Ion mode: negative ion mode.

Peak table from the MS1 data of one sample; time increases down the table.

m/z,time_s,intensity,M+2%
1132.846,1030,4.3e1,-
1175.897,1030,3.2e1,-
994.803,1030,3.0e1,-
1111.865,1030,2.3e1,-
900.682,1030,2.2e1,-
1045.821,1030,2.0e1,-
1267.917,1030,4.7e1,-
917.699,1030,4.5e1,-
1085.804,1030,3.2e1,-
817.586,1030,2.9e1,-
943.684,1030,2.6e1,-
1150.862,1031,5.8e1,-
923.719,1031,5.4e1,-
1196.869,1031,4.8e1,-
1117.864,1031,4.5e1,-
1163.875,1031,4.4e1,-
1077.803,1031,3.9e1,-
964.791,1031,3.5e1,-
1142.822,1031,2.6e1,-
932.695,1031,2.0e1,-
325.190,1031,1.8e1,-
1143.846,1031,4.8e1,-
1127.842,1031,4.7e1,-
1354.002,1031,3.4e1,-
1115.855,1031,3.4e1,-
136.894,1031,2.2e1,-
1206.833,1031,1.9e1,-
846.646,1031,1.7e1,-
763.376,1031,1.7e1,-
968.822,1032,3.8e1,-
1440.023,1032,1.8e1,-
1211.903,1032,6.4e1,-
929.682,1032,5.6e1,-
1151.843,1032,4.2e1,-
1352.014,1032,3.4e1,-
1100.823,1032,3.2e1,-
1050.784,1032,3.2e1,-
1309.981,1032,2.0e1,-
1165.883,1032,1.8e1,-
917.686,1033,5.2e1,-
1239.912,1033,4.4e1,-
1093.844,1033,3.6e1,-
896.717,1033,2.0e1,-
125.934,1033,1.7e1,-
763.581,1034,5.8e1,-
871.657,1034,2.4e1,-
1109.853,1034,6.5e1,-
1137.868,1034,6.4e1,-
1035.790,1034,4.2e1,-
1281.932,1034,3.2e1,-
1132.823,1034,2.8e1,-
1218.847,1034,1.7e1,-
1000.818,1035,6.6e1,-
1353.011,1035,3.2e1,-
495.330,1035,2.1e1,-
1117.839,1035,5.6e1,-
931.680,1035,2.9e1,-
996.770,1035,2.3e1,-
943.700,1035,1.9e1,-
963.762,1036,5.7e1,-
1104.845,1036,5.2e1,-
909.738,1036,4.9e1,-
1212.905,1036,4.7e1,-
807.639,1036,3.6e1,-
1157.835,1036,3.3e1,-
1177.865,1036,3.2e1,-
1009.753,1036,2.9e1,-
1113.830,1036,1.7e1,-
1220.820,1036,1.6e1,-
1011.805,1037,5.5e1,-
1351.991,1037,4.1e1,-
468.353,1037,2.5e1,-
1069.832,1037,1.7e1,-
729.523,1037,1.3e1,-
1150.880,1037,5.3e1,-
831.617,1037,5.0e1,-
125.931,1037,2.3e1,-
739.526,1037,1.9e1,-
775.588,1038,4.4e1,-
1240.886,1038,3.6e1,-
1179.865,1038,3.0e1,-
1085.796,1038,2.9e1,-
1283.943,1038,2.4e1,-
1033.786,1038,6.5e1,-
770.452,1038,3.9e1,-
1127.843,1038,3.5e1,-
395.261,1038,3.1e1,-
711.520,1038,3.0e1,-
905.695,1038,2.6e1,-
672.526,1039,5.8e1,-
1123.869,1039,5.6e1,-
1109.834,1039,4.7e1,-
1268.923,1039,4.4e1,-
1141.854,1039,3.9e1,-
1164.888,1039,3.2e1,-
1142.839,1039,3.2e1,-
1340.003,1039,2.7e1,-
1194.894,1039,1.8e1,-
467.348,1039,5.7e1,-
929.707,1039,5.0e1,-
